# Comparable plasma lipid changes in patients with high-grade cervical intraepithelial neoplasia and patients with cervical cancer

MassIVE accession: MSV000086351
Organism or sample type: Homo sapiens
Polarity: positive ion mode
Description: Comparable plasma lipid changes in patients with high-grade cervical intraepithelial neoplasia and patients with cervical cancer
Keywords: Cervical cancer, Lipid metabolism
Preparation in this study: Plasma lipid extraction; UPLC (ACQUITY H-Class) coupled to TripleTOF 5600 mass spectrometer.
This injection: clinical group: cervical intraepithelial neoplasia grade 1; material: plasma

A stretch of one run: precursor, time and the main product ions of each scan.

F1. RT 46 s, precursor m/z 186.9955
strong (>30%): 104.987 104.993 104.996 186.996
medium (5-30%): 88.027 104.999 105.026 145.094 155.110

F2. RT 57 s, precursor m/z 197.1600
strong (>30%): 78.952 113.033 113.049 152.925 155.050 155.077 161.129

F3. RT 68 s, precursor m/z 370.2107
strong (>30%): 370.205 370.213
medium (5-30%): 59.061 59.067 312.152 312.157 312.167 352.199 353.232 353.274 353.359

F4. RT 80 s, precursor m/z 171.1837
strong (>30%): 58.075 69.052 72.041 87.093 89.068 92.056 93.060 153.085 171.185

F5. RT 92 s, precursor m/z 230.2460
strong (>30%): 230.244
medium (5-30%): 58.065 212.256

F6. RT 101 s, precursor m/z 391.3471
strong (>30%): 149.021 149.025 167.031
medium (5-30%): 57.070 71.087 113.132 167.038 261.146 279.157 279.164 391.342

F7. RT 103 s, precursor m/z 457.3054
strong (>30%): 457.303 457.309
medium (5-30%): 59.063 296.295 311.112 355.067 369.912 370.189 374.429 377.329 396.887 397.132 440.249 440.279

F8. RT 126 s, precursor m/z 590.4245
strong (>30%): 590.419 590.433
medium (5-30%): 531.236

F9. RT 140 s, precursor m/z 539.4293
strong (>30%): 520.327 520.333 520.346 520.362 521.420 521.430

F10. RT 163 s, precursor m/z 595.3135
strong (>30%): 595.305 595.312
medium (5-30%): 105.113 162.945 497.761 508.323 533.117 535.142 535.250 535.348 541.475 577.477

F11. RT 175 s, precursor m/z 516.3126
strong (>30%): 516.311 516.317
medium (5-30%): 478.331 497.326 497.341 497.348 497.357
weak (<5%): 479.330

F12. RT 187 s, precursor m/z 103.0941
strong (>30%): 103.093 103.096
medium (5-30%): 58.075 60.044 60.048 60.052 60.085 61.051 61.057 61.083 61.088

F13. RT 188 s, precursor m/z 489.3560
strong (>30%): 489.351
medium (5-30%): 62.063 348.306 348.343 471.330 471.351
weak (<5%): 347.344 356.934 360.962 480.803 487.837

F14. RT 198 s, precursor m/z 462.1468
strong (>30%): 429.089 445.110 445.119 445.137 462.148
medium (5-30%): 341.021 429.098

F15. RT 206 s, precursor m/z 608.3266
strong (>30%): 608.319
medium (5-30%): 123.123 526.206 548.304

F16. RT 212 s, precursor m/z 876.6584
strong (>30%): 876.638 876.650 876.663 876.675 876.688
medium (5-30%): 876.508 876.533 876.583 876.617 876.705 876.717 876.742
weak (<5%): 876.449 876.801

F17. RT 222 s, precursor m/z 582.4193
strong (>30%): 524.352 524.358 524.365 524.375 524.381 582.417
medium (5-30%): 184.069 524.339 524.391 524.404

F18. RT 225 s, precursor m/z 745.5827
strong (>30%): 745.577 745.592
weak (<5%): 116.883 175.108 621.775 621.863 623.813 639.837 642.144 657.994 682.287 683.239 683.767 683.849

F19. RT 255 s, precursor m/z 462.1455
strong (>30%): 445.101 445.110 445.119 445.131 462.139 462.145
medium (5-30%): 341.011 429.074 429.086 429.092 429.104 445.093

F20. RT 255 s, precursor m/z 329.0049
strong (>30%): 98.986 252.998 329.004 329.010
medium (5-30%): 98.980 174.989 174.994 176.989 250.999 251.004 252.986 252.993 253.002 253.007

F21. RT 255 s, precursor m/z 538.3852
strong (>30%): 538.382
medium (5-30%): 283.049 505.100 521.121 536.499

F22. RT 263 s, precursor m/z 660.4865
strong (>30%): 660.482 660.489 660.496
medium (5-30%): 59.061 651.965

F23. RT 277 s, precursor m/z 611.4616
strong (>30%): 418.366
medium (5-30%): 558.375 594.487 609.281 609.543

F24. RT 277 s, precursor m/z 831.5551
strong (>30%): 831.546 831.558
medium (5-30%): 795.513 813.542
weak (<5%): 418.377

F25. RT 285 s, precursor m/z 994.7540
strong (>30%): 994.742 994.760
medium (5-30%): 904.739
weak (<5%): 808.810 831.545 925.034 933.731 934.547 934.754 935.160 935.480 951.076 951.141

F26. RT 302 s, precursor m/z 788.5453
strong (>30%): 788.534 788.549
medium (5-30%): 770.514

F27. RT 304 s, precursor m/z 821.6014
strong (>30%): 821.596 821.613
medium (5-30%): 772.597
weak (<5%): 430.787

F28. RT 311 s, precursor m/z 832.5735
strong (>30%): 832.568 832.576
medium (5-30%): 796.520 814.533

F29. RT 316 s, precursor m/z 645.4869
strong (>30%): 645.485 645.492
medium (5-30%): 636.974
weak (<5%): 89.055

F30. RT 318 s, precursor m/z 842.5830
strong (>30%): 842.571 842.587
medium (5-30%): 133.086 824.545 824.561 825.596

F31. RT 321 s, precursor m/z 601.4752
strong (>30%): 601.467 601.474 601.484
medium (5-30%): 131.073 539.845 539.953 541.169 552.120 555.777 557.811 557.925

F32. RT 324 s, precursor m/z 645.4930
strong (>30%): 645.491
weak (<5%): 357.355

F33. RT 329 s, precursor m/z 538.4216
strong (>30%): 538.417
medium (5-30%): 281.046 283.037 283.056 429.370 505.087 521.127

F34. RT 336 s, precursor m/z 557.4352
strong (>30%): 557.433
weak (<5%): 133.083 472.931

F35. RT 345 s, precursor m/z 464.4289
strong (>30%): 447.116 447.394 447.400 447.409 447.414 464.423 464.429
medium (5-30%): 74.099 447.101 447.382 447.429

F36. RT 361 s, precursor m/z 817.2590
strong (>30%): 817.230 817.255 817.263 817.271 817.542 817.554 817.570 817.578 817.590 817.602 817.610 817.622 817.630 817.638

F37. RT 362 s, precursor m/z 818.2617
strong (>30%): 818.240 818.252 818.260 818.268 818.547 818.568 818.580 818.592
medium (5-30%): 818.285 818.519 818.535 818.608 818.628

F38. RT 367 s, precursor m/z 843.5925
strong (>30%): 843.583 843.599
medium (5-30%): 772.535 807.552 825.554 825.575 825.587 825.607

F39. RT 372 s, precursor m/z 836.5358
strong (>30%): 836.532 836.545
medium (5-30%): 806.706 818.576
weak (<5%): 184.075

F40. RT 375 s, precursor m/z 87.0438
strong (>30%): 87.043
medium (5-30%): 59.049 59.090 69.078 70.028

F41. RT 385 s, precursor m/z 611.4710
strong (>30%): 432.388 611.464
medium (5-30%): 356.059 431.369 432.374 432.382

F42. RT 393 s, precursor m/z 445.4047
strong (>30%): 428.373 428.385 445.406
medium (5-30%): 59.059 59.071 185.118 186.117 316.253

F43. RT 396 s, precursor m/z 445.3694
strong (>30%): 59.063 341.024 428.372 428.386 428.392 445.369
medium (5-30%): 59.068

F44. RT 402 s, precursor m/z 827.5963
strong (>30%): 809.570 809.598 827.607
medium (5-30%): 785.606 803.587 809.558

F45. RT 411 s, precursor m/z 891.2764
strong (>30%): 891.281
medium (5-30%): 59.062 818.564

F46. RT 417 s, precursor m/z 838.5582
strong (>30%): 838.556
medium (5-30%): 339.278 820.541 820.630

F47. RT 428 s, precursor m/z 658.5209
strong (>30%): 497.385 658.512 658.523
medium (5-30%): 497.363 497.395 641.485
weak (<5%): 133.088

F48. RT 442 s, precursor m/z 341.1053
strong (>30%): 341.104
medium (5-30%): 59.065

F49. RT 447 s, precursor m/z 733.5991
strong (>30%): 675.526 675.533 675.541 675.555 733.599
medium (5-30%): 184.071 675.504

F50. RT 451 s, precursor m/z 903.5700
strong (>30%): 626.500 626.514 886.544 903.571 903.579
medium (5-30%): 625.496 626.521 626.539

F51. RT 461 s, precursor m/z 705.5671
strong (>30%): 705.557 705.564 705.572
medium (5-30%): 184.072 703.307
weak (<5%): 170.153

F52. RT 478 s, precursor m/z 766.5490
strong (>30%): 766.541 766.553
medium (5-30%): 128.901 133.083 671.221 676.565 681.738 691.256 758.543

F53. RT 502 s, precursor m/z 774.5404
strong (>30%): 774.529 774.545
medium (5-30%): 716.564 716.609 757.569 769.547

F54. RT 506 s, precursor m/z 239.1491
strong (>30%): 89.057 89.061 89.073 133.082 133.092 133.101 177.115 179.023 197.099 197.134
medium (5-30%): 221.133 221.152 222.140

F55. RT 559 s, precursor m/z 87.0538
strong (>30%): 87.053 87.055 87.056 87.057
medium (5-30%): 58.079 59.052 59.054 59.056 59.060 59.069 69.070 69.079 70.032 87.052

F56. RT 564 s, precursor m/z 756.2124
strong (>30%): 184.071 324.935 487.796 646.706 651.364 729.557 732.548

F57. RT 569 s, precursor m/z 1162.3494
strong (>30%): 1162.336 1162.360
medium (5-30%): 758.540 758.564 759.556 759.572 780.524 780.559 781.558 784.595 791.556 807.560

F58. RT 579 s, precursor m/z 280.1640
strong (>30%): 149.023 150.024 150.027 206.087 206.091 280.163
medium (5-30%): 149.016 149.032 150.039 205.086 206.083

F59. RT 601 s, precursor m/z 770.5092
strong (>30%): 770.505
medium (5-30%): 753.590 753.606 753.617

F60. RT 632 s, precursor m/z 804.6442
strong (>30%): 746.568 746.583 746.591 746.606 746.622 804.636 804.644 804.656

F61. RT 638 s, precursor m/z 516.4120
strong (>30%): 330.220 516.406 516.416
medium (5-30%): 101.111 143.016 329.186 329.204 330.202 330.212 348.231

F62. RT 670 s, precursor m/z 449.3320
strong (>30%): 59.065 449.329 449.338
medium (5-30%): 59.059 59.082 60.060 391.228 431.331 433.093

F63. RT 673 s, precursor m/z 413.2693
strong (>30%): 413.269 413.275
medium (5-30%): 59.059 319.207

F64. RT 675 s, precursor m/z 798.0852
strong (>30%): 786.587 786.599 786.607 786.619 787.578 787.590 787.602 787.610 798.081 798.089

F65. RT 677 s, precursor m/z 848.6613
strong (>30%): 790.594 790.618 848.650 848.659 848.667

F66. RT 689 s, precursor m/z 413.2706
strong (>30%): 319.196 413.266 413.271
medium (5-30%): 319.179 319.186 320.197

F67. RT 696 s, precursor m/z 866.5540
strong (>30%): 806.488 806.496 808.608 866.557 866.566
medium (5-30%): 806.472 808.568

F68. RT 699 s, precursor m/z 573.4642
strong (>30%): 59.064 573.459
medium (5-30%): 511.199 511.800 512.391 529.199 556.427 559.083

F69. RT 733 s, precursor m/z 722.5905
strong (>30%): 722.590
weak (<5%): 184.069

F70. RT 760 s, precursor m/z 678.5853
strong (>30%): 678.577 678.588
medium (5-30%): 59.059 59.064 59.070
weak (<5%): 60.068 337.271 339.288 443.986

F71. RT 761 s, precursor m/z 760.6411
strong (>30%): 760.634 760.642 760.650
medium (5-30%): 758.189

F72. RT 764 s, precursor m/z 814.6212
strong (>30%): 814.613 814.625 814.633
medium (5-30%): 184.073 788.580
weak (<5%): 74.101

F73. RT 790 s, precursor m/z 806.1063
strong (>30%): 806.091 806.103 806.115 806.124 806.132 806.593
medium (5-30%): 805.614 806.144 806.164 806.465 806.545 806.573 806.581 806.605

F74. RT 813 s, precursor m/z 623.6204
strong (>30%): 623.614 623.625
medium (5-30%): 59.061

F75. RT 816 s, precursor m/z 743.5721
strong (>30%): 743.563 743.571 743.582
medium (5-30%): 196.799 602.554

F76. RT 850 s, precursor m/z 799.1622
strong (>30%): 787.660 787.672 788.651 788.663 788.679 788.695 799.153 799.165

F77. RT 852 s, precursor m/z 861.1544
strong (>30%): 861.151 861.163
medium (5-30%): 831.145

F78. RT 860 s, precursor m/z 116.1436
strong (>30%): 116.143
medium (5-30%): 74.098

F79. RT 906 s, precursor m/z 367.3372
strong (>30%): 88.111 88.115 88.118 89.118 367.335 367.341
medium (5-30%): 88.122 89.110 89.115

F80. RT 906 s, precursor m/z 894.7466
strong (>30%): 894.741 894.758
medium (5-30%): 877.731

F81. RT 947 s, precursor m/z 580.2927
strong (>30%): 301.138 301.143 302.136 302.144 302.149 580.286 580.300
medium (5-30%): 301.155

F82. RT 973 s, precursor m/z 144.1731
strong (>30%): 144.170 144.175
medium (5-30%): 57.070 59.064 59.069 60.050 74.102 102.092
weak (<5%): 55.059

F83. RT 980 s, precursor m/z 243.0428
strong (>30%): 141.996 183.018 183.022 243.047
medium (5-30%): 124.970 141.988 141.991 165.993 183.033 183.975 184.984 184.992

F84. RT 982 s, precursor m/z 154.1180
strong (>30%): 154.118 154.121
medium (5-30%): 125.079 126.084
weak (<5%): 56.052 58.042 111.065 112.000 112.048

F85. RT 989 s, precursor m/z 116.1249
strong (>30%): 74.098
medium (5-30%): 72.082
weak (<5%): 72.087

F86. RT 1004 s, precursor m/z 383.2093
strong (>30%): 301.128 301.135 301.143 301.148
medium (5-30%): 301.155 301.209 383.209

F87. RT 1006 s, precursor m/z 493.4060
strong (>30%): 435.257 435.269 435.274
medium (5-30%): 102.126 435.245 435.289 493.406

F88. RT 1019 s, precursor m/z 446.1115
strong (>30%): 59.062 430.093 446.112
medium (5-30%): 342.010 405.223

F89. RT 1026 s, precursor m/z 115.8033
strong (>30%): 74.099
medium (5-30%): 72.081

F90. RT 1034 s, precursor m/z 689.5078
strong (>30%): 689.482 689.493 689.504 689.512 689.526 689.538
medium (5-30%): 689.219 689.304 689.397 689.423 689.467 689.475 689.549 689.564

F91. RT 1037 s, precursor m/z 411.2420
strong (>30%): 411.238 411.246
medium (5-30%): 246.953 329.235 329.245 353.158 353.171
